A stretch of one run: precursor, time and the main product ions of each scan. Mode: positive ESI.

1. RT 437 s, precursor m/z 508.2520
m/z (Th)	I(rel)
107.0852	38
109.0645	51
119.0850	38
121.1008	38
133.1006	39
135.0797	51
137.0955	37
145.1007	36
147.1163	42
149.0954	37
161.0956	37
163.1111	36
165.0904	38
173.0954	44
175.1108	42
191.1064	41
203.1054	37
217.1216	34
409.1942	40
427.2112	65
455.1956	43
455.2487	37
472.2305	42
473.2122	100
490.2423	81
491.1906	38
491.2259	33
508.2511	51

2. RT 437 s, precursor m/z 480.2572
m/z (Th)	I(rel)
95.0852	35
107.0851	44
109.0644	45
123.0799	36
125.0594	36
135.0798	40
145.1007	42
149.0958	32
161.0956	43
163.0748	34
175.1112	33
177.0899	42
187.1114	37
189.0906	42
189.1261	36
191.1061	36
381.2050	57
385.1601	46
399.1771	36
399.2206	49
403.2151	57
409.1993	44
417.1808	52
427.2119	100
445.1799	80
445.2305	96
463.1836	44
463.2337	40

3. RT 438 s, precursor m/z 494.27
m/z (Th)	I(rel)
95.0851	39
107.0852	35
109.0645	36
123.0801	51
133.1003	47
135.0798	44
139.0747	37
145.1009	47
147.0798	36
149.0955	44
159.1162	33
161.0958	67
165.0906	39
173.0963	40
175.1109	36
177.0907	39
179.1058	37
187.1115	39
189.0894	43
203.1064	42
395.1824	35
413.1899	46
431.2042	35
441.1824	37
441.2325	64
459.1892	100
459.2419	63
477.2103	47

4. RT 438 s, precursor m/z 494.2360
m/z (Th)	I(rel)
95.0851	46
109.1007	33
119.0850	40
121.1007	48
123.0799	36
133.1007	31
135.0795	41
149.0956	30
151.0745	31
159.1167	36
161.0954	43
163.1115	39
171.1163	31
173.0958	34
175.1112	34
177.0899	33
189.0902	31
191.1059	33
213.1263	30
217.1220	32
399.1737	37
413.1887	47
431.1998	44
441.1855	44
441.2359	49
459.1893	100
459.2530	56
477.2052	41

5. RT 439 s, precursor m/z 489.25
m/z (Th)	I(rel)
95.0488	45
107.0851	70
109.0641	79
119.0852	63
121.0643	45
121.1007	52
123.0800	52
133.1006	51
135.0803	72
139.0749	43
145.1006	63
147.0798	51
149.0962	66
151.0748	46
161.0954	66
173.0954	48
175.1109	55
177.0906	53
179.1055	47
185.1314	43
187.1108	46
191.1059	55
199.1113	51
229.1216	49
231.1003	45
231.1374	46
431.2607	53
471.2428	100

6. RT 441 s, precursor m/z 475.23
m/z (Th)	I(rel)
81.0697	57
93.0695	56
95.0852	72
107.0851	100
109.0642	89
109.1006	54
119.0850	83
121.0645	74
121.1006	60
123.0800	66
133.1007	52
135.0801	59
145.1006	59
147.0798	54
149.0957	95
161.0957	72
163.1112	52
165.0906	58
173.0953	56
175.1115	65
177.0904	54
187.1115	67
189.0900	57
191.1059	58
201.1265	62
203.1058	62
205.1216	53
457.2216	74

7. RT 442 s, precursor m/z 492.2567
m/z (Th)	I(rel)
95.0852	46
105.0695	50
107.0852	61
109.0644	43
119.0854	58
121.1005	42
123.0801	54
133.1007	48
135.0799	48
149.0959	59
159.1163	43
161.0956	54
165.0903	54
175.1114	46
177.0904	44
179.1060	46
187.1115	46
189.0904	47
199.1103	46
215.1059	58
217.1218	50
393.2040	47
411.2180	58
439.2063	96
457.1774	66
457.2255	100
475.1915	45
475.2416	93

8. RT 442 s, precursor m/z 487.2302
m/z (Th)	I(rel)
93.0695	62
95.0851	100
97.0645	68
107.0850	74
109.0643	79
119.0852	75
121.1008	94
123.0798	78
133.1004	81
135.0800	74
145.1006	83
147.0799	61
149.0956	83
151.0751	62
159.0801	81
159.1167	72
161.0955	87
163.0750	61
173.0961	89
175.0754	61
175.1112	66
187.1109	61
189.0902	73
199.1111	70
203.1057	63
285.9838	66
469.2112	76
469.2594	87

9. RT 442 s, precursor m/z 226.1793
m/z (Th)	I(rel)
79.0541	5
81.0697	23
83.0853	22
84.9594	4
93.0695	10
95.0851	19
97.0643	4
97.1008	12
100.0752	5
107.0850	17
109.1006	5
110.0959	5
111.0799	7
114.0908	4
121.1006	16
124.1115	7
131.0851	4
135.1161	4
138.1272	6
162.0066	6
163.1474	31
173.1317	9
180.1738	71
181.1578	11
190.1580	3
198.1843	9
208.1687	10
226.1793	100

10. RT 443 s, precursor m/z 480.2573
m/z (Th)	I(rel)
95.0853	40
109.0643	37
119.0846	36
121.1005	33
123.0801	45
133.1001	40
135.0800	47
149.0955	40
151.0745	36
159.1164	31
161.0951	37
173.0949	36
175.1107	32
177.0901	40
189.0901	33
191.1059	36
367.1888	31
381.2034	47
385.2024	36
399.1708	45
399.2221	44
409.2003	35
417.1815	47
427.2133	90
445.1793	79
445.2303	100
463.1812	41
463.2337	48

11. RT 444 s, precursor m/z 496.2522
m/z (Th)	I(rel)
107.0852	47
109.0644	43
119.0851	50
121.1006	31
133.1008	37
135.0798	45
145.1007	38
149.0956	37
151.0749	38
159.0797	31
159.1162	33
161.0958	41
163.1106	39
165.0905	38
173.0956	36
175.1108	41
177.0906	37
179.1061	33
189.0904	36
191.1059	38
193.1214	35
203.1060	35
355.1900	31
397.1987	32
415.2106	39
443.1979	83
461.2160	100
479.2344	45

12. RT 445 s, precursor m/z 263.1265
m/z (Th)	I(rel)
133.1005	2
143.0850	2
145.1007	2
149.0592	2
157.1006	2
161.0954	3
175.0748	2
175.1107	2
177.0538	26
185.0953	29
185.1315	2
187.0746	29
189.0899	2
189.1267	3
195.0642	22
199.1109	3
203.1058	8
203.1428	2
205.0851	100
217.1216	3
223.0957	15
227.1059	37
245.0785	2
245.1161	41
245.1545	2
263.1266	91

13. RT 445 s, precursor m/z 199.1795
m/z (Th)	I(rel)
83.0852	10
100.0752	79
117.1016	6
199.1794	100

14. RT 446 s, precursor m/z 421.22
m/z (Th)	I(rel)
81.0698	25
93.0698	30
95.0852	33
99.0435	23
107.0851	33
109.0646	37
111.0801	25
119.0850	24
121.1008	24
123.0797	32
133.1008	33
135.0798	58
145.1009	28
159.1165	90
161.0956	31
171.1159	23
173.0955	23
173.1319	24
175.1111	38
187.1473	23
191.1422	100
233.1527	90
255.1365	23
297.1474	23
357.2053	27
403.2117	40
404.1758	23
421.2218	57

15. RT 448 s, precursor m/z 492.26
m/z (Th)	I(rel)
83.0491	35
95.0852	33
107.0854	46
119.0850	42
121.0643	37
121.1004	36
123.0801	43
133.1007	46
135.0798	32
137.0955	34
145.1005	32
149.0954	48
159.1167	37
161.0958	41
165.0902	32
173.0958	35
175.1115	32
177.0905	37
189.0899	39
191.1059	43
393.2042	34
411.2190	44
429.1867	35
439.2065	53
457.2215	100
475.1918	34
475.2379	42
492.2662	46

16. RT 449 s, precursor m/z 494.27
m/z (Th)	I(rel)
93.0696	36
95.0853	40
107.0853	61
119.0847	53
121.1010	42
123.0799	35
133.1005	46
135.0801	40
137.0957	38
139.0749	36
149.0962	48
161.0958	50
165.0905	39
175.1112	55
177.0909	47
187.1115	43
191.1052	44
217.1222	40
395.2221	38
399.1778	38
413.1869	66
423.2146	37
431.2052	44
441.1838	48
441.2322	58
459.1855	100
459.2511	77
477.2050	59

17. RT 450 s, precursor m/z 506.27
m/z (Th)	I(rel)
95.0851	45
107.0849	40
109.0642	40
119.0850	57
121.1009	54
123.0797	56
135.0797	44
145.1009	50
149.0954	43
159.1162	44
161.0956	45
163.0746	46
171.1161	43
173.0955	51
175.1105	52
177.0905	45
179.1056	42
187.1107	45
189.0901	49
191.1055	41
203.1055	42
425.2360	56
443.2028	44
453.1732	49
453.2348	48
471.1844	100
471.2477	70
489.2599	73

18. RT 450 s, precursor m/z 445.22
m/z (Th)	I(rel)
95.0850	57
105.0696	42
107.0851	38
109.0644	42
109.1007	42
119.0851	58
121.1007	52
123.0801	43
133.1008	44
135.0799	55
137.0958	40
147.0798	40
147.1165	38
149.0956	43
159.1162	50
161.0955	49
173.0956	65
175.0746	45
175.1113	42
177.0901	44
187.1108	39
191.1058	44
199.1112	39
201.0904	40
367.1885	45
381.2040	57
409.1955	56
427.2076	100

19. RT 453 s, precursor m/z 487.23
m/z (Th)	I(rel)
95.0852	27
107.0851	33
109.0645	26
119.0853	35
121.1009	44
133.1005	27
135.0800	54
145.1006	30
149.0956	33
159.1165	35
161.0956	27
163.1111	28
165.0902	29
173.0953	37
175.1109	37
189.1266	33
191.1057	26
199.1107	28
201.0901	27
201.1263	32
203.1058	25
213.1267	25
215.1058	26
245.1160	27
451.2076	26
469.2110	26
469.2566	37
487.2366	100

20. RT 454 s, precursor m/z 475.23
m/z (Th)	I(rel)
93.0696	25
95.0852	40
105.0697	25
107.0852	36
109.0645	31
109.1010	31
121.0646	26
121.1008	41
123.0799	33
133.1009	33
135.0800	37
145.1008	30
149.0961	40
159.1166	31
161.0957	38
163.1114	31
171.1164	26
173.0955	36
173.1319	29
175.0745	25
177.0903	29
187.1111	30
189.0901	32
191.1062	34
217.1217	26
457.2124	49
458.2230	26
475.2344	100

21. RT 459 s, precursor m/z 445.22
m/z (Th)	I(rel)
93.0696	23
95.0851	23
105.0695	18
107.0851	22
109.0643	23
119.0851	25
121.1007	18
123.0799	20
133.1007	21
135.0800	28
145.1006	20
147.0797	18
149.0952	29
151.0751	22
159.1162	20
161.0956	27
163.0747	21
173.0955	21
175.0746	18
175.1113	21
183.1161	20
185.0957	19
189.0903	20
191.1059	18
381.2050	23
409.1988	23
427.2074	33
445.2261	100

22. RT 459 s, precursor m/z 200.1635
m/z (Th)	I(rel)
79.0540	6
81.0697	97
83.0490	3
83.0853	7
85.0645	59
91.0538	11
93.0695	4
95.0851	100
97.0644	9
97.1008	2
99.0800	10
105.0694	17
107.0851	6
109.0644	2
119.0850	16
121.1007	13
123.0798	3
123.1163	17
128.9507	2
135.1160	3
137.1319	10
146.9607	2
147.1162	63
153.1266	2
165.1267	44
182.1536	3
183.1372	23
200.1638	12

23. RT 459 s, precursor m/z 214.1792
m/z (Th)	I(rel)
79.0541	5
81.0697	37
83.0853	3
85.0648	4
91.0540	12
93.0695	2
95.0850	18
97.0644	6
99.0801	2
100.0749	2
105.0695	13
107.0850	3
119.0850	16
121.1007	9
123.1163	7
135.1160	2
137.1318	2
140.9994	8
147.1162	29
149.9400	4
158.0264	5
161.1318	5
162.1273	2
164.1429	7
165.1266	13
182.1533	22
197.1523	15
214.1793	100

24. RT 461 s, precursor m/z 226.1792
m/z (Th)	I(rel)
79.0541	20
81.0697	72
83.0853	11
84.9595	37
91.0539	16
93.0695	25
95.0851	65
97.0643	11
102.9699	7
105.0693	11
107.0851	45
109.0644	8
109.1008	10
111.0802	7
117.0693	7
121.1006	20
131.0849	41
135.1162	6
143.9962	20
145.1004	10
147.1162	18
149.1317	21
162.0068	56
163.1475	26
173.1318	100
191.1421	23
209.1527	23
226.1795	20

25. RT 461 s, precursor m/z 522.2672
m/z (Th)	I(rel)
95.0488	36
107.0850	47
119.0852	47
121.1008	39
123.0800	38
133.1010	49
135.0798	37
135.1164	37
145.1009	43
147.0797	42
147.1161	36
149.0956	53
159.1165	46
161.0958	62
163.1112	40
165.0907	39
173.0954	43
175.1109	40
177.0904	46
179.1053	44
191.1062	38
201.0900	36
231.1008	37
231.1365	39
441.2223	56
469.2122	53
487.2326	100
505.2464	40

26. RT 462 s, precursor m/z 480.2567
m/z (Th)	I(rel)
95.0854	39
97.0644	33
107.0850	42
119.0849	39
121.1003	44
123.0799	31
133.1005	33
135.0798	34
159.1158	39
161.0956	40
165.0905	32
175.1107	39
177.0903	40
179.1057	32
187.1118	43
193.0849	33
203.1059	36
205.1221	40
381.2043	42
385.1618	32
385.2003	33
399.2186	46
417.1863	34
417.2272	35
427.2090	69
445.1751	38
445.2249	100
463.2354	35

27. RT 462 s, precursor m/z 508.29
m/z (Th)	I(rel)
95.0851	61
107.0849	75
109.1010	50
119.0849	48
121.1008	54
123.0799	46
133.1007	47
135.0800	61
145.1006	42
149.0956	53
159.1162	45
161.0955	58
163.0747	47
163.1116	52
165.0909	52
173.0959	45
175.1106	47
177.0898	49
189.0903	50
191.1055	54
203.1052	48
205.1216	56
207.1004	42
217.1212	56
427.2035	45
445.2215	59
455.2535	50
473.2117	100

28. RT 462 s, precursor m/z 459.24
m/z (Th)	I(rel)
81.0698	68
93.0696	66
105.0696	80
107.0851	98
109.0647	84
109.1008	72
119.0853	100
121.1007	83
123.0801	84
133.1004	86
135.0800	71
145.1006	70
147.0800	57
147.1160	60
149.0958	76
159.1164	76
161.0955	100
163.0747	68
165.0902	61
173.0956	62
175.1118	87
177.0903	65
187.1107	63
189.0905	83
191.1057	62
201.0898	64
203.1060	75
441.2288	70

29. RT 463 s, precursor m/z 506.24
m/z (Th)	I(rel)
107.0852	50
119.0852	50
121.1010	34
133.1004	33
135.0798	64
137.0955	36
139.0746	34
145.1005	47
147.0800	34
149.0955	45
159.1162	34
161.0954	40
165.0903	41
173.1320	46
175.1112	44
177.0904	35
179.1064	33
189.0902	35
203.1061	44
215.1061	35
217.1215	33
407.2200	33
435.2151	37
453.2277	68
471.1791	45
471.2435	100
489.1944	45
489.2596	55

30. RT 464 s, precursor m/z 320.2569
m/z (Th)	I(rel)
88.0213	1
91.0539	48
228.1951	28
320.2570	100

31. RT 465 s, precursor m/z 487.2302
m/z (Th)	I(rel)
93.0696	16
95.0852	23
105.0332	21
107.0852	23
109.0645	21
111.1167	21
119.0851	26
121.1004	27
123.0800	26
133.1008	18
135.0800	20
135.1161	19
137.0956	19
145.1009	21
149.0957	29
161.0957	23
165.0908	27
173.0958	24
175.1113	19
177.0904	17
187.1107	17
189.0907	18
191.1059	19
205.1217	16
217.1212	18
451.2002	26
469.2122	28
487.2320	100

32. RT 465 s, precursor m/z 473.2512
m/z (Th)	I(rel)
95.0852	66
107.0853	68
109.0644	65
119.0852	74
121.1007	100
123.0799	74
135.0797	79
145.1004	78
147.1165	58
149.0959	81
157.1003	55
159.0801	58
161.0959	86
163.1112	66
165.0908	66
173.0956	90
173.1316	56
175.1111	68
177.0904	70
187.1108	58
189.0903	74
191.1062	57
199.1111	53
205.1221	52
213.1266	51
437.2330	84
455.1969	59
455.2495	84

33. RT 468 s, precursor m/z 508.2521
m/z (Th)	I(rel)
95.0852	43
107.0852	47
109.1008	38
119.0851	52
121.0644	34
121.1009	61
123.0799	36
133.1005	45
135.0800	44
137.0960	40
145.1007	47
161.0955	42
163.1111	40
165.0901	45
173.0957	36
175.1112	34
177.0906	38
187.1120	44
191.1059	35
201.1267	39
205.1210	45
231.1373	34
427.2078	36
455.1987	40
455.2519	49
473.2017	100
473.2686	76
491.2227	35

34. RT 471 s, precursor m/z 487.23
m/z (Th)	I(rel)
81.0697	20
95.0851	25
107.0852	23
109.0645	19
119.0852	30
121.1006	28
123.0801	25
131.0849	21
133.1008	25
135.0798	30
137.0956	20
145.1007	19
147.0798	22
147.1160	20
157.1007	23
159.1165	22
161.0953	22
165.0907	21
173.0958	21
173.1317	19
175.1115	25
187.1109	20
189.1265	21
199.1108	20
201.1264	25
203.1054	20
469.2172	23
487.2300	100

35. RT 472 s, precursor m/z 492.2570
m/z (Th)	I(rel)
93.0695	34
107.0850	48
109.0646	33
119.0851	48
121.1007	42
123.0800	39
133.1004	50
135.0799	52
145.1009	41
149.0953	53
151.0750	37
159.1166	35
163.1113	37
165.0905	42
173.0956	44
175.1109	41
191.1059	50
205.1216	37
379.1891	35
397.1997	34
411.2137	48
429.2323	45
439.2047	35
439.2484	46
457.2173	100
457.2638	48
475.2314	50
492.2638	34

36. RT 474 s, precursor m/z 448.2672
m/z (Th)	I(rel)
96.0440	8
138.0907	19
140.1064	3
145.1010	3
157.1003	3
166.0857	11
173.0958	4
185.1316	8
189.0901	3
194.1177	3
209.1317	8
211.1467	4
213.1263	4
227.1426	4
231.1372	19
245.1530	5
255.1373	6
273.1473	6
348.2312	14
350.2458	4
366.2418	10
376.2256	7
394.2365	16
412.2466	100
413.1888	5
430.2576	29
431.2045	5
448.2693	30

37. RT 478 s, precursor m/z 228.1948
m/z (Th)	I(rel)
79.0540	5
81.0697	39
83.0853	40
85.0645	5
91.0539	5
93.0695	12
95.0851	100
97.0645	8
97.1008	27
105.0694	7
107.0851	7
109.1007	68
111.0799	12
111.1163	5
119.0850	19
121.1006	6
123.0798	5
123.1163	8
133.1006	23
135.1161	7
137.0955	8
147.1162	13
149.1318	8
151.1475	11
175.1474	72
193.1578	30
211.1682	9
228.1949	13

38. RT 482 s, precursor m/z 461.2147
m/z (Th)	I(rel)
93.0695	22
95.0851	24
105.0695	22
107.0850	34
109.0643	20
119.0850	28
121.0644	19
121.1008	29
123.0799	22
133.1007	23
135.0802	26
137.0955	20
145.1007	23
147.0799	22
149.0957	21
151.0746	20
159.1165	19
161.0957	30
165.0905	18
173.0958	24
175.0751	32
175.1115	24
179.1059	23
189.0899	18
379.1890	18
425.1886	38
443.2449	32
461.2091	100

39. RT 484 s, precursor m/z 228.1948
m/z (Th)	I(rel)
79.0540	5
81.0696	39
83.0853	35
85.0645	6
91.0537	6
93.0695	12
95.0851	100
97.0643	9
97.1007	28
105.0693	7
107.0850	8
109.1007	67
111.0799	11
111.1162	4
119.0849	19
121.1006	6
123.0798	5
123.1162	8
133.1005	23
135.1161	7
137.0954	9
147.1161	14
149.1318	9
151.1474	13
175.1473	76
193.1577	32
211.1682	10
228.1948	15

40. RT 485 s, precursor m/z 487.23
m/z (Th)	I(rel)
93.0694	20
95.0851	29
105.0697	20
107.0851	34
109.0645	25
119.0850	28
121.1008	26
123.0798	24
133.1007	26
135.0799	27
135.1162	20
145.1008	25
147.0798	20
149.0957	29
159.1156	31
161.0955	32
163.0743	21
173.0957	29
175.1112	23
179.1059	22
189.0903	22
201.1264	25
203.1054	24
205.0854	20
213.1262	21
217.1214	29
469.2619	56
487.2273	100

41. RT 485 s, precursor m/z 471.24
m/z (Th)	I(rel)
81.0697	28
93.0697	24
95.0851	37
105.0696	29
107.0852	33
109.0644	37
119.0850	42
121.1006	38
123.0801	42
133.1009	34
135.0797	33
145.1006	32
147.0797	28
147.1162	32
149.0958	31
157.1006	26
159.0798	26
159.1166	24
161.0954	29
165.0908	25
173.0957	32
175.1110	28
187.1106	30
189.0900	28
199.1111	31
425.2299	30
453.2187	48
471.2451	100

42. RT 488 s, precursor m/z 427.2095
m/z (Th)	I(rel)
95.0851	13
107.0849	15
109.0643	10
119.0852	12
123.0801	24
131.0851	10
133.1007	10
135.0798	15
145.1004	10
149.0957	16
173.0952	20
173.1313	15
177.0900	16
187.0739	13
187.1110	26
189.0907	13
201.1263	18
211.1107	15
215.1056	14
225.1270	25
229.1214	18
243.1359	12
353.1728	10
363.1924	17
381.2050	17
391.1885	25
409.1982	92
427.2101	100

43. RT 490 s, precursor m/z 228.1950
m/z (Th)	I(rel)
79.0540	5
81.0697	40
83.0853	35
85.0644	6
91.0538	5
93.0695	13
95.0851	100
97.0643	9
97.1007	28
105.0694	8
107.0850	8
109.1006	66
111.0799	11
111.1162	5
119.0849	20
121.1006	7
123.0798	6
123.1161	8
133.1005	23
135.1161	7
137.0954	9
147.1161	13
149.1318	8
151.1474	12
175.1473	75
193.1577	33
211.1682	10
228.1948	14

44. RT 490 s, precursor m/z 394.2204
m/z (Th)	I(rel)
89.0594	2
105.0694	10
107.0486	8
119.0850	5
121.0643	13
123.0800	8
133.0642	97
135.0798	17
145.0642	100
147.0798	47
149.0957	3
151.0746	2
159.0799	3
163.0747	28
177.0903	6
195.1007	21
201.0904	3
271.1681	2
289.1784	3
299.1623	2
331.1162	2
331.1869	4
341.1740	3
345.1688	2
359.1454	2
359.1840	5
359.2213	3
377.1949	6

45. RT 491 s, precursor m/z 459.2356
m/z (Th)	I(rel)
81.0697	52
95.0852	62
105.0695	66
107.0851	90
109.1007	47
119.0850	69
121.1009	70
123.0799	56
133.1009	72
135.0798	61
147.0795	54
149.0951	79
159.1166	56
161.0954	86
165.0901	49
173.0953	48
175.1107	56
189.0905	57
189.1266	46
191.1061	53
217.1223	56
229.1213	81
339.1933	54
353.2093	46
381.2049	59
399.2145	64
423.2135	47
441.2222	100

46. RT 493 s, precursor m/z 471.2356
m/z (Th)	I(rel)
93.0694	18
95.0853	30
105.0332	47
107.0851	25
109.1007	18
111.1165	55
119.0852	20
121.1007	19
123.0803	17
133.1005	20
135.0800	17
135.1164	21
137.0957	16
145.1006	19
157.1007	15
159.1166	18
161.0955	20
173.0955	15
175.1111	17
185.0069	19
189.1265	18
217.0487	14
217.1214	16
245.0437	54
385.1656	16
435.2110	22
453.2210	47
471.2407	100

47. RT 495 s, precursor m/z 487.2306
m/z (Th)	I(rel)
93.0696	22
95.0853	25
105.0331	24
107.0851	30
109.0646	31
119.0852	28
121.1007	25
123.0802	30
133.1006	28
135.0798	33
145.1006	28
147.0799	25
149.0955	25
151.0748	24
159.1165	28
161.0959	31
163.0750	20
163.1115	23
165.0906	21
171.1160	24
173.0956	30
175.1110	21
177.0904	20
189.0906	21
189.1264	20
469.2158	27
469.2645	23
487.2251	100

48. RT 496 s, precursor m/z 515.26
m/z (Th)	I(rel)
95.0852	29
105.0693	27
107.0852	33
109.0642	22
109.1010	24
119.0851	26
121.1006	41
123.0801	36
133.1007	42
135.0799	35
137.0954	26
145.1005	27
147.0796	27
149.0956	34
157.1007	29
159.1162	40
161.0954	45
173.0959	31
175.1112	31
187.1108	26
201.0905	16
201.1268	31
215.1412	26
219.1377	27
231.1380	26
233.1531	25
497.2490	46
515.2673	100

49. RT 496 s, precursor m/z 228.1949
m/z (Th)	I(rel)
79.0541	5
81.0697	40
83.0853	36
85.0646	5
91.0538	5
93.0695	13
95.0851	100
97.0644	9
97.1008	28
105.0694	7
107.0850	8
109.1007	66
111.0799	12
111.1164	5
119.0850	19
121.1006	6
123.0798	6
123.1163	7
133.1005	23
135.1161	7
137.0955	9
147.1162	12
149.1318	7
151.1475	12
175.1473	75
193.1578	32
211.1683	10
228.1949	15

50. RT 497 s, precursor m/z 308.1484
m/z (Th)	I(rel)
116.0524	42
137.0413	2
172.1147	32
204.0866	2
308.1484	100

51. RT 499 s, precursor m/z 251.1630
m/z (Th)	I(rel)
93.0695	2
99.0437	2
105.0696	5
107.0851	4
109.1006	2
119.0851	3
121.1008	3
123.0800	5
131.0850	2
133.1005	2
135.0799	4
145.1005	9
147.1164	19
149.0958	4
157.1007	9
159.1161	2
163.1113	6
173.0955	2
173.1320	5
175.1111	22
187.1471	8
191.1053	5
191.1428	4
197.1316	7
205.1580	34
215.1423	12
233.1529	40
251.1630	100

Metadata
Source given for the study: environmental samples
Mass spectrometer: Q Exactive
Extract: solid phase extraction (PPL), methanol
Method: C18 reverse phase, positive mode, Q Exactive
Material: soil dissolved organic matter
Setting: Amazon rain-forest soil
Data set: Soil DOM
